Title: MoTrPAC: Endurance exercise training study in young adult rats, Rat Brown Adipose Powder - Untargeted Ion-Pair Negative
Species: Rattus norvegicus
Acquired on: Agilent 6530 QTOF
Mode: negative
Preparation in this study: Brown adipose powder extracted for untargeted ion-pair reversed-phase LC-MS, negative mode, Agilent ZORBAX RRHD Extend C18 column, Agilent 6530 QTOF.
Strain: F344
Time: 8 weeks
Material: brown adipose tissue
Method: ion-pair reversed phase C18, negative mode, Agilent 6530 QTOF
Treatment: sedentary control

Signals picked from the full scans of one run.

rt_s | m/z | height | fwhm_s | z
405 | 640.914 | 5.5e3 | 7 | 1
405 | 467.900 | 5.5e3 | 8 | -
405 | 911.975 | 4.6e3 | 6 | 1
405 | 636.930 | 4.1e3 | 10 | -
405 | 1105.971 | 4.0e3 | 10 | 1
405 | 1086.998 | 4.0e3 | 5 | -
405 | 469.902 | 3.9e3 | 8 | -
405 | 466.902 | 3.9e3 | 7 | -
405 | 838.072 | 3.8e3 | 5 | -
405 | 814.928 | 3.1e3 | 6 | -
405 | 638.915 | 2.8e3 | 9 | -
405 | 739.966 | 2.8e3 | 7 | -
405 | 441.995 | 2.7e3 | 11 | -
405 | 812.927 | 2.5e3 | 6 | -
405 | 811.927 | 2.3e3 | 5 | -
406 | 1130.958 | 6.3e3 | 9 | 1
406 | 1180.020 | 4.6e3 | 8 | 1
406 | 458.962 | 3.6e3 | 9 | -
406 | 666.058 | 3.5e3 | 12 | -
406 | 1188.002 | 2.5e3 | 7 | -
406 | 268.937 | 2.5e3 | 14 | -
406 | 840.945 | 2.4e3 | 6 | -
406 | 836.908 | 2.4e3 | 7 | -
406 | 1034.940 | 2.3e3 | 8 | -
407 | 1113.988 | 3.2e3 | 10 | -
407 | 1191.007 | 2.5e3 | 9 | 1
408 | 746.978 | 1.0e4 | 12 | 1
408 | 925.007 | 9.5e3 | 12 | -
409 | 752.993 | 5.4e3 | 7 | -
409 | 389.097 | 3.7e3 | 6 | -
409 | 504.985 | 3.6e3 | 6 | -
409 | 445.050 | 3.4e3 | 7 | -
409 | 534.188 | 2.4e3 | 10 | -
410 | 491.032 | 1.2e4 | 5 | -
410 | 103.041 | 9.7e3 | 6 | -
410 | 373.025 | 9.3e3 | 7 | -
410 | 502.987 | 8.3e3 | 5 | -
410 | 417.049 | 6.6e3 | 5 | -
410 | 506.998 | 6.5e3 | 5 | -
410 | 332.971 | 5.5e3 | 6 | -
410 | 435.021 | 5.3e3 | 4 | -
410 | 229.070 | 3.5e3 | 5 | -
410 | 679.009 | 3.4e3 | 5 | -
410 | 313.005 | 3.4e3 | 7 | -
410 | 768.960 | 3.1e3 | 7 | -
410 | 1134.967 | 3.1e3 | 6 | -
411 | 395.005 | 8.1e3 | 6 | -
411 | 379.039 | 6.3e3 | 7 | -
411 | 423.063 | 5.7e3 | 3 | -
411 | 477.010 | 4.4e3 | 5 | -
411 | 524.972 | 3.9e3 | 6 | -
411 | 352.957 | 3.9e3 | 6 | -
411 | 318.076 | 3.8e3 | 5 | -
411 | 656.973 | 3.8e3 | 8 | -
411 | 420.923 | 3.7e3 | 13 | -
411 | 263.008 | 3.4e3 | 5 | -
411 | 305.054 | 3.0e3 | 5 | -
411 | 580.982 | 3.0e3 | 11 | -
411 | 946.988 | 2.8e3 | 7 | -
411 | 439.027 | 2.8e3 | 6 | -
411 | 535.001 | 2.8e3 | 9 | -
411 | 513.018 | 2.7e3 | 15 | -
411 | 185.044 | 2.5e3 | 9 | -
411 | 422.957 | 2.4e3 | 11 | -
411 | 220.977 | 2.3e3 | 5 | -
412 | 261.030 | 5.8e3 | 7 | -
412 | 218.982 | 4.4e3 | 6 | -
412 | 319.017 | 2.7e3 | 6 | -
412 | 217.083 | 2.7e3 | 5 | -
413 | 189.041 | 1.0e4 | 6 | -
413 | 132.924 | 8.8e3 | 19 | -
413 | 178.844 | 7.4e3 | 5 | -
413 | 115.921 | 6.3e3 | 19 | -
413 | 180.842 | 4.9e3 | 6 | -
413 | 478.091 | 4.7e3 | 7 | 1
413 | 346.057 | 3.9e3 | 6 | -
413 | 767.057 | 3.5e3 | 7 | -
413 | 789.039 | 3.4e3 | 6 | -
413 | 466.914 | 2.8e3 | 6 | -
413 | 447.004 | 2.5e3 | 12 | -
413 | 478.947 | 2.5e3 | 16 | -
413 | 283.021 | 2.5e3 | 17 | -
413 | 141.915 | 2.3e3 | 5 | -
413 | 160.843 | 2.3e3 | 4 | -
414 | 595.043 | 8.8e3 | 8 | 1
414 | 494.044 | 4.6e3 | 11 | -
414 | 617.026 | 4.2e3 | 8 | -
414 | 129.020 | 3.8e3 | 6 | -
414 | 500.072 | 2.4e3 | 6 | -
414 | 328.058 | 2.3e3 | 13 | -
414 | 847.066 | 2.3e3 | 8 | -
415 | 268.976 | 1.1e4 | 29 | -
415 | 338.032 | 7.8e3 | 6 | -
415 | 191.020 | 6.9e3 | 6 | -
415 | 484.958 | 6.2e3 | 14 | -
415 | 301.968 | 4.8e3 | 6 | -
415 | 566.956 | 3.4e3 | 18 | -
415 | 363.034 | 3.4e3 | 18 | -
415 | 532.028 | 3.1e3 | 5 | -
415 | 228.964 | 2.3e3 | 17 | -
